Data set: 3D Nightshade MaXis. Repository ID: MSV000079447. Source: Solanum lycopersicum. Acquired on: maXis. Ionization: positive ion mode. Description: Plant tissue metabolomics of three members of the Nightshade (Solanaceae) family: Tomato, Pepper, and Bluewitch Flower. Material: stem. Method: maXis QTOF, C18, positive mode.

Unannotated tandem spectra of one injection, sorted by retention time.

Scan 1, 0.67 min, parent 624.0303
269.9368 (12)
289.9409 (14)
290.9255 (15)
331.9521 (25)
351.9587 (11)
393.9690 (34)
413.9745 (21)
415.9698 (20)
455.9848 (30)
457.9817 (14)
475.9906 (31)
477.9870 (54)
540.0056 (133)
541.0049 (20)
558.0139 (51)
559.0214 (11)
622.0287 (1000)
624.0361 (18)

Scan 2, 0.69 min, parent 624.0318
125.9898 (13)
269.9348 (18)
289.9392 (10)
291.9389 (13)
331.9530 (21)
351.9572 (11)
352.9387 (11)
353.9524 (11)
393.9691 (40)
411.9837 (13)
413.9730 (26)
415.9694 (22)
455.9866 (30)
457.9851 (12)
475.9901 (34)
477.9876 (62)
540.0052 (133)
541.0071 (14)
558.0159 (43)
622.0284 (1000)
624.0333 (29)

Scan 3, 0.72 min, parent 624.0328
289.9438 (12)
290.9238 (10)
331.9517 (23)
351.9568 (21)
352.9447 (11)
373.9578 (10)
393.9688 (33)
413.9785 (29)
415.9694 (25)
455.9872 (26)
457.9795 (15)
475.9908 (44)
477.9873 (68)
540.0054 (119)
541.0081 (24)
558.0170 (46)
622.0281 (1000)
624.0304 (26)

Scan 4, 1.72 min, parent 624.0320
269.9341 (15)
289.9403 (15)
290.9262 (10)
329.9577 (11)
331.9526 (23)
351.9583 (15)
352.9409 (15)
393.9690 (38)
413.9750 (18)
415.9697 (28)
455.9867 (39)
457.9791 (13)
475.9922 (37)
477.9862 (61)
478.9881 (11)
540.0041 (135)
541.0090 (29)
558.0151 (51)
559.0215 (12)
622.0291 (1000)
624.0311 (29)

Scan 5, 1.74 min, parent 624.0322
229.9186 (13)
289.9417 (10)
290.9215 (11)
291.9365 (11)
331.9536 (21)
351.9551 (14)
393.9676 (33)
413.9754 (22)
415.9695 (23)
455.9870 (23)
475.9910 (37)
477.9863 (62)
540.0043 (127)
541.0057 (17)
558.0148 (42)
622.0289 (1000)
624.0292 (19)

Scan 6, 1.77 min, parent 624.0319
125.9892 (11)
269.9332 (17)
289.9410 (20)
329.9555 (15)
331.9514 (20)
351.9595 (17)
353.9541 (10)
393.9682 (34)
413.9748 (25)
415.9706 (29)
455.9861 (35)
475.9910 (34)
477.9887 (61)
540.0048 (161)
541.0072 (15)
558.0162 (47)
622.0292 (1000)
624.0317 (20)

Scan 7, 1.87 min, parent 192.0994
108.0825 (56)
134.0588 (57)
149.0807 (53)
150.0896 (157)
151.0895 (72)
181.0702 (127)
192.0996 (1000)

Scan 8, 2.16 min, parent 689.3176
112.1095 (68)
207.0608 (49)
339.0836 (72)
573.2126 (51)
618.2455 (64)
661.3199 (55)
672.2917 (93)
673.3132 (59)
689.3171 (1000)

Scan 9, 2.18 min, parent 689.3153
381.1175 (71)
561.1799 (60)
620.2565 (61)
661.3224 (53)
671.3014 (68)
672.2969 (69)
689.3160 (1000)

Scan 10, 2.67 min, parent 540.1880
121.0629 (119)
125.0574 (71)
149.0578 (253)
153.0890 (118)
163.0731 (54)
167.0688 (77)
177.0523 (385)
178.0532 (72)
181.0834 (282)
182.0901 (54)
191.0676 (58)
209.0786 (1000)
210.0816 (103)
223.0412 (139)
308.0898 (53)
457.1964 (65)
457.7047 (75)
458.2011 (61)
527.7609 (45)
528.2604 (49)

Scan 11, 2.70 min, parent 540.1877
103.0543 (39)
106.0405 (34)
121.0631 (71)
125.0566 (30)
149.0575 (347)
151.0726 (37)
153.0886 (132)
163.0356 (26)
167.0686 (66)
177.0522 (375)
178.0578 (68)
180.0741 (24)
181.0842 (358)
182.0885 (67)
191.0647 (39)
209.0786 (1000)
210.0814 (91)
223.0387 (115)
457.7033 (47)
528.2590 (28)

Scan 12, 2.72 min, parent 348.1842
100.0752 (29)
112.1103 (52)
123.0425 (963)
124.0456 (59)
129.1373 (41)
130.1388 (30)
137.0586 (73)
145.0242 (27)
163.0361 (31)
164.0675 (25)
165.0519 (148)
167.1109 (23)
177.0523 (76)
184.1358 (20)
222.1098 (1000)
223.1125 (123)
224.1155 (26)
239.1425 (21)
293.1842 (487)
294.1860 (109)
303.0483 (97)
304.0517 (24)
330.2631 (25)
340.9995 (45)

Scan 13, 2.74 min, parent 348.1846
105.0316 (26)
112.1086 (43)
113.1109 (19)
123.0423 (930)
124.0452 (91)
129.1362 (103)
137.0577 (67)
163.0361 (41)
164.0422 (21)
165.0520 (175)
166.0556 (40)
167.1087 (21)
177.0536 (31)
184.1359 (45)
203.2230 (23)
220.0932 (21)
221.1309 (33)
222.1101 (1000)
223.1135 (170)
224.1122 (19)
236.1226 (20)
293.1834 (566)
294.1878 (107)
295.1935 (28)
303.0475 (90)
304.0460 (28)
310.2122 (32)
340.9956 (57)
341.9990 (20)

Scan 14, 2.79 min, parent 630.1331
129.0524 (125)
142.9991 (161)
158.9923 (129)
185.0089 (96)
201.0064 (353)
217.0363 (95)
219.0141 (125)
245.0350 (123)
287.0406 (93)
303.0460 (1000)
304.0507 (130)
305.0499 (109)
324.0232 (134)
325.0285 (443)
331.0974 (644)
334.0612 (141)
340.9924 (240)
359.0056 (134)
365.0787 (98)
377.0132 (489)
378.0191 (136)
395.0230 (187)
401.0158 (187)
419.0204 (118)
485.0320 (126)
487.0818 (110)
503.0482 (128)
627.3243 (86)
628.3186 (104)

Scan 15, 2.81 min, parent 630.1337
124.9911 (73)
147.0370 (74)
158.9939 (109)
185.0092 (160)
201.0049 (208)
219.0151 (80)
222.1097 (97)
303.0474 (1000)
304.0498 (206)
324.0240 (147)
325.0277 (257)
331.0974 (805)
334.0630 (206)
340.9965 (208)
341.9959 (76)
347.0638 (120)
359.0122 (151)
360.0092 (89)
377.0145 (231)
395.0222 (171)
401.0128 (150)
419.0257 (106)
485.0369 (122)
487.0778 (79)
503.0506 (109)
627.3258 (96)
628.3202 (112)

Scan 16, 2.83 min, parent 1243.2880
303.0476 (135)
304.0500 (55)
325.0306 (43)
331.0987 (167)
332.0987 (46)
476.5709 (31)
487.0759 (45)
629.0460 (55)
633.1412 (1000)
634.1427 (339)
635.1450 (57)
649.1030 (48)

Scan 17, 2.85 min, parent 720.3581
165.0540 (61)
221.1253 (79)
222.1099 (372)
223.1133 (86)
250.1018 (70)
293.1843 (188)
294.1829 (70)
411.1539 (105)
482.2297 (147)
483.2242 (68)
500.2379 (60)
531.3141 (63)
621.3030 (53)
688.3318 (73)
689.3193 (248)
690.3159 (230)
691.3269 (64)
720.3584 (1000)

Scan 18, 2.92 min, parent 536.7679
112.0745 (38)
127.0361 (22)
131.0844 (31)
133.0483 (29)
133.0976 (29)
135.1182 (23)
145.0479 (69)
145.0984 (28)
149.0944 (48)
161.1302 (158)
162.1350 (33)
163.0592 (76)
213.1590 (26)
255.2081 (55)
273.2174 (25)
414.3334 (41)
415.3326 (34)
432.3464 (38)
435.2773 (36)
456.1949 (32)
456.6959 (29)
457.2036 (1000)
457.7056 (354)
458.2088 (132)
458.7107 (33)
459.2174 (23)
471.2156 (24)
479.1414 (25)
513.2459 (26)
526.7540 (205)
527.2550 (121)
527.7621 (784)
528.2626 (469)
528.7665 (141)
529.2618 (64)
536.7639 (118)

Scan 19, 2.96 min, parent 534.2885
97.0263 (27)
112.0742 (63)
115.0382 (32)
124.1107 (25)
127.0383 (29)
135.1164 (18)
145.0482 (59)
149.0934 (25)
161.1279 (39)
163.0578 (34)
201.0517 (18)
223.0562 (20)
241.0658 (17)
255.2078 (43)
256.2103 (17)
337.1038 (28)
412.3175 (31)
414.3336 (119)
415.3373 (26)
416.3410 (20)
430.3272 (17)
432.3404 (54)
435.2713 (29)
436.2810 (19)
456.1966 (34)
456.6976 (17)
457.2039 (239)
457.7064 (113)
458.2076 (59)
461.7368 (24)
479.1339 (24)
526.7537 (242)
527.2582 (170)
527.7611 (1000)
528.2618 (447)
528.7634 (77)

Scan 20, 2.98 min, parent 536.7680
112.0743 (63)
115.0375 (23)
121.1006 (23)
140.1051 (19)
145.0460 (52)
147.1122 (21)
161.1296 (39)
162.1307 (25)
163.0568 (29)
163.1066 (27)
255.2070 (61)
273.2181 (29)
305.0775 (21)
337.1081 (20)
414.3350 (133)
415.3367 (44)
432.3451 (45)
433.3480 (20)
435.2694 (27)
455.1895 (27)
456.1930 (71)
456.6980 (21)
457.2039 (254)
457.7050 (130)
458.2080 (31)
458.7019 (19)
479.1337 (30)
519.2452 (20)
526.7542 (140)
527.2531 (110)
527.7620 (1000)
528.2626 (549)
528.7664 (209)
529.2651 (48)
529.7665 (22)
536.7643 (51)

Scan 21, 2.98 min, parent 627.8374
112.0746 (49)
133.0997 (17)
145.0481 (30)
145.0986 (15)
161.1309 (28)
163.0577 (22)
255.2094 (24)
273.2213 (15)
317.0632 (70)
318.0637 (15)
414.3352 (91)
415.3351 (30)
455.1855 (16)
456.1948 (31)
456.6959 (34)
457.2038 (205)
457.7046 (100)
458.2072 (37)
461.7367 (14)
526.7521 (172)
527.2560 (78)
527.7621 (1000)
528.2631 (578)
528.7637 (225)
529.2648 (51)
529.7671 (20)
535.7614 (71)
536.2621 (30)
536.7648 (75)
537.2669 (39)
537.7678 (14)
574.3698 (16)
576.3880 (96)
577.3867 (35)
578.3898 (22)
594.4009 (17)

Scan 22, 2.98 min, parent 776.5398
112.0743 (77)
124.1114 (12)
145.0472 (11)
255.2082 (47)
256.2130 (10)
435.2711 (37)
574.3722 (121)
575.3714 (48)
576.3873 (1000)
577.3900 (353)
578.3918 (68)
579.3954 (11)
592.3839 (30)
593.3835 (19)
594.3981 (45)
595.4021 (32)
738.4380 (10)

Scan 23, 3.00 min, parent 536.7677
97.0270 (19)
112.0741 (55)
115.0377 (30)
124.1112 (19)
127.0364 (19)
137.0577 (20)
145.0471 (52)
161.1306 (32)
163.0597 (31)
167.0687 (27)
201.0522 (39)
255.2092 (34)
273.2191 (22)
305.0786 (47)
325.1068 (24)
337.1056 (54)
338.1089 (20)
414.3342 (140)
415.3378 (72)
416.3417 (20)
432.3431 (50)
435.2705 (18)
446.7313 (20)
457.2052 (208)
457.7067 (83)
458.2071 (30)
461.7386 (23)
479.1394 (23)
526.7498 (40)
527.2562 (52)
527.7626 (1000)
528.2624 (421)
528.7645 (209)
529.2639 (47)
529.7615 (21)
536.7675 (35)

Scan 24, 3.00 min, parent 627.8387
112.0742 (30)
145.0479 (19)
161.1298 (21)
163.0581 (15)
255.2074 (12)
317.0629 (40)
318.0673 (13)
414.3345 (61)
415.3380 (23)
456.1964 (13)
457.2044 (84)
457.7040 (47)
458.2045 (10)
526.7535 (34)
527.2546 (27)
527.7631 (1000)
528.2640 (561)
528.7656 (180)
529.2661 (40)
529.7676 (13)
535.7569 (13)
536.2564 (12)
536.7658 (23)
537.2698 (12)
576.3875 (73)
577.3890 (34)
578.3892 (20)
594.3983 (13)

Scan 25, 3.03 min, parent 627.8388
97.0273 (13)
112.0749 (27)
127.0379 (12)
145.0467 (41)
147.1137 (12)
161.1309 (41)
163.0578 (21)
255.2075 (27)
273.2197 (19)
295.0985 (13)
317.0633 (32)
414.3342 (68)
415.3362 (17)
432.3450 (31)
435.2700 (12)
457.2044 (322)
457.7061 (182)
458.2069 (46)
458.7075 (18)
526.7528 (13)
527.2586 (14)
527.7625 (1000)
528.2643 (550)
528.7643 (184)
529.2665 (61)
529.7651 (11)
534.7538 (17)
535.7570 (16)
536.2567 (12)
536.7672 (86)
537.2690 (40)
537.7701 (20)
576.3871 (116)
577.3882 (56)
578.3951 (13)
594.3990 (29)

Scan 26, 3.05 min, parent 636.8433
107.0843 (26)
115.0367 (33)
127.0370 (30)
145.0480 (98)
145.0996 (24)
161.1313 (103)
162.1357 (34)
163.0584 (39)
255.2086 (96)
256.2114 (24)
274.2199 (36)
414.3387 (85)
415.3348 (38)
432.3422 (61)
433.3462 (31)
457.2040 (1000)
457.7057 (353)
458.2089 (132)
458.7083 (39)
479.1259 (26)
490.2346 (24)
519.2445 (31)
527.7617 (369)
528.2610 (262)
528.7632 (88)
529.2615 (37)
535.7549 (54)
536.2596 (59)
536.7648 (116)
537.2681 (114)
537.7694 (41)
543.7590 (28)
544.7647 (28)
576.3871 (99)
577.3917 (45)
594.3994 (56)

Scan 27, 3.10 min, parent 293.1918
112.0605 (45)
114.0897 (85)
115.0387 (42)
138.1266 (68)
139.0410 (58)
145.0528 (40)
153.0574 (49)
156.1359 (61)
157.0483 (39)
171.0666 (66)
175.0626 (42)
175.1078 (88)
184.1154 (78)
189.0719 (63)
193.1186 (119)
194.0820 (1000)
195.0862 (78)
202.1207 (87)
207.1267 (46)
211.1254 (72)
212.0930 (857)
213.0960 (144)
230.1043 (477)
231.1050 (88)
232.0990 (38)
239.1033 (199)
248.1102 (243)
249.1058 (74)
257.1150 (84)
258.1144 (43)
283.1628 (41)

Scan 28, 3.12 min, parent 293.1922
114.0895 (104)
136.0582 (49)
138.1272 (58)
139.0415 (40)
153.0572 (70)
156.1356 (69)
157.0527 (56)
171.0691 (44)
175.1087 (145)
184.1127 (137)
189.0750 (76)
193.1208 (252)
194.0833 (933)
195.0855 (164)
198.1207 (65)
202.1216 (46)
207.1252 (54)
211.1258 (247)
212.0934 (1000)
213.0949 (150)
220.1264 (49)
226.0708 (57)
230.1041 (657)
231.1074 (82)
239.1045 (172)
240.1040 (46)
244.0798 (51)
248.1074 (290)
249.1108 (56)
257.1136 (153)
265.1567 (52)

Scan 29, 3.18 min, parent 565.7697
100.0756 (54)
121.0633 (74)
145.0460 (132)
147.0753 (76)
148.1189 (48)
161.0939 (54)
161.1294 (128)
163.0586 (86)
179.1073 (55)
255.2068 (89)
329.0782 (52)
397.6951 (55)
416.3458 (76)
430.3300 (115)
457.2047 (567)
457.7066 (282)
458.2045 (115)
462.7475 (72)
463.2603 (60)
479.1369 (72)
490.3489 (92)
512.2380 (153)
512.7406 (96)
518.2380 (77)
526.7558 (422)
527.2531 (206)
527.7577 (158)
528.2584 (94)
535.7603 (1000)
536.2605 (688)
536.7603 (257)
537.2644 (51)
537.7594 (78)
556.7595 (152)
557.2645 (81)
565.7681 (206)

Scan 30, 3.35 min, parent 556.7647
97.0291 (46)
109.0984 (52)
115.0375 (58)
121.1003 (43)
131.0836 (40)
145.0484 (75)
147.1141 (39)
149.0942 (173)
157.0988 (95)
163.0576 (53)
163.1098 (61)
253.1919 (153)
254.1963 (41)
259.0795 (36)
271.1988 (33)
295.0961 (33)
347.0866 (39)
412.3200 (95)
413.3226 (42)
456.1947 (487)
456.6975 (253)
457.2005 (89)
460.7326 (35)
472.3401 (56)
512.2366 (33)
517.7477 (103)
518.2422 (150)
518.7474 (39)
526.7541 (1000)
527.1847 (44)
527.2546 (547)
527.7568 (258)
528.2564 (50)
547.7610 (91)
548.2592 (37)
556.7664 (163)

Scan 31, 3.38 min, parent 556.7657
121.1006 (31)
131.0835 (46)
133.0475 (38)
133.0986 (35)
145.0474 (66)
149.0935 (146)
157.0989 (69)
163.0590 (39)
163.1092 (73)
253.1926 (82)
254.1966 (32)
271.2047 (33)
388.6991 (52)
412.3199 (65)
413.3221 (40)
414.3310 (41)
456.1954 (372)
456.6967 (172)
457.2026 (75)
469.7207 (72)
472.3379 (60)
473.3428 (31)
479.1377 (37)
512.2416 (72)
512.7395 (49)
517.7460 (97)
518.2411 (87)
518.7462 (60)
519.2479 (40)
526.7552 (1000)
527.2562 (512)
527.7595 (215)
528.2589 (95)
535.7407 (66)
547.7567 (47)
556.7632 (143)

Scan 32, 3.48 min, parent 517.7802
97.0276 (44)
109.0274 (11)
114.0894 (12)
115.0380 (73)
127.0374 (71)
133.0482 (35)
145.0482 (167)
146.0519 (12)
147.1147 (13)
161.1306 (31)
163.0585 (117)
223.0574 (12)
241.0692 (20)
255.2091 (86)
256.2122 (15)
259.0782 (20)
273.2195 (36)
295.1014 (37)
325.1125 (11)
398.3409 (15)
416.3525 (1000)
417.3551 (273)
418.3568 (38)
435.2736 (17)

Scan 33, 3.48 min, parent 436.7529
97.0275 (27)
109.0268 (11)
114.0907 (14)
115.0369 (27)
127.0373 (40)
133.0468 (14)
145.0475 (98)
145.0973 (13)
147.1145 (15)
161.1309 (32)
163.0584 (64)
255.2088 (66)
256.2121 (17)
259.0803 (11)
273.2208 (51)
398.3362 (28)
414.3346 (12)
416.3517 (1000)
417.3547 (319)
418.3579 (48)

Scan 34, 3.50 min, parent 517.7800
97.0278 (48)
114.0896 (14)
115.0378 (65)
127.0379 (55)
133.0484 (49)
145.0479 (183)
146.0511 (15)
147.1143 (15)
161.1315 (33)
163.0586 (146)
223.0575 (14)
241.0693 (27)
255.2093 (82)
256.2120 (17)
259.0802 (23)
273.2199 (49)
295.1000 (32)
325.1107 (11)
398.3389 (24)
414.3351 (15)
416.3519 (1000)
417.3547 (222)
418.3586 (38)
435.2751 (23)

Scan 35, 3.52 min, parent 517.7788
97.0276 (66)
109.0275 (22)
114.0897 (17)
115.0380 (66)
126.1275 (11)
127.0375 (96)
133.0474 (56)
145.0476 (204)
146.0511 (11)
147.1146 (13)
159.1151 (14)
161.1307 (44)
162.1354 (11)
163.0581 (161)
164.0619 (11)
223.0587 (11)
241.0690 (29)
255.2086 (92)
256.2134 (38)
259.0796 (36)
273.2190 (45)
295.0999 (53)
325.1090 (17)
398.3419 (16)
414.3360 (35)
415.3380 (12)
416.3514 (1000)
417.3547 (261)
418.3581 (36)
435.2701 (27)
436.2705 (15)
514.7689 (29)
515.2709 (17)

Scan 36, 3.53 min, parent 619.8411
97.0275 (22)
115.0381 (24)
127.0377 (29)
133.0468 (38)
145.0474 (138)
161.1309 (35)
163.0582 (102)
241.0677 (21)
255.2075 (18)
259.0778 (17)
295.1001 (20)
331.9509 (19)
393.9712 (28)
413.9739 (20)
415.9717 (19)
416.3499 (51)
417.3529 (27)
455.9878 (36)
457.2032 (99)
457.7050 (48)
458.2052 (20)
475.9921 (26)
477.9880 (61)
519.7651 (41)
520.2641 (63)
520.7651 (17)
527.7646 (32)
528.7714 (1000)
529.2723 (575)
529.7731 (203)
530.2737 (42)
540.0044 (139)
541.0050 (19)
558.0134 (58)
578.4037 (105)
579.4072 (37)

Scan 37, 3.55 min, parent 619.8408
97.0276 (21)
115.0369 (54)
127.0361 (41)
133.0478 (25)
145.0471 (83)
161.1299 (17)
163.0584 (120)
223.0602 (18)
295.1006 (36)
331.9495 (33)
351.9583 (31)
393.9687 (58)
413.9757 (48)
415.9705 (39)
416.3507 (49)
417.3536 (22)
455.9850 (39)
457.2032 (88)
457.7064 (43)
475.9903 (49)
477.9871 (86)
519.7655 (47)
520.2608 (31)
520.7617 (30)
527.7603 (35)
528.2618 (20)
528.7703 (1000)
529.2714 (537)
529.7749 (178)
530.2729 (62)
530.7722 (18)
540.0045 (250)
541.0009 (31)
558.0165 (76)
578.4029 (100)
579.4061 (42)

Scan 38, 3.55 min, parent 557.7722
121.0985 (82)
131.0825 (114)
145.0478 (210)
149.0951 (169)
161.1292 (256)
163.0583 (95)
163.1116 (96)
201.0044 (106)
219.0154 (104)
255.2103 (179)
273.2222 (124)
317.6817 (99)
326.6887 (106)
345.0471 (95)
363.0582 (80)
389.7031 (311)
390.2047 (91)
414.3340 (120)
416.3508 (701)
417.3526 (174)
457.2048 (679)
457.7089 (217)
458.2076 (144)
470.7341 (218)
471.2312 (99)
474.3558 (90)
513.2479 (254)
518.7542 (124)
519.2543 (101)
519.7468 (135)
527.7614 (1000)
528.2623 (533)
528.7667 (278)
536.7507 (261)
537.2501 (176)
557.7715 (226)

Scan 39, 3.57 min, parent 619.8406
115.0371 (26)
127.0370 (25)
133.0462 (27)
145.0479 (111)
163.0585 (99)
269.9320 (23)
289.9415 (23)
295.0988 (36)
331.9510 (36)
333.9437 (26)
351.9616 (28)
393.9678 (69)
413.9752 (40)
415.9688 (47)
416.3492 (73)
417.3525 (22)
455.9854 (46)
457.2046 (73)
457.7073 (37)
457.9831 (26)
458.2102 (33)
475.9925 (73)
477.9876 (96)
519.7653 (45)
520.2626 (65)
520.7632 (32)
527.7617 (40)
528.7704 (1000)
529.2715 (503)
529.7729 (182)
530.2753 (49)
540.0058 (236)
541.0098 (26)
558.0139 (78)
578.4030 (96)
579.4036 (30)

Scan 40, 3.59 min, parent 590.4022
97.0259 (39)
147.0752 (45)
147.1114 (41)
253.1895 (50)
255.2103 (88)
416.3508 (53)
572.3911 (146)
574.4139 (70)
576.3958 (51)
590.4028 (1000)
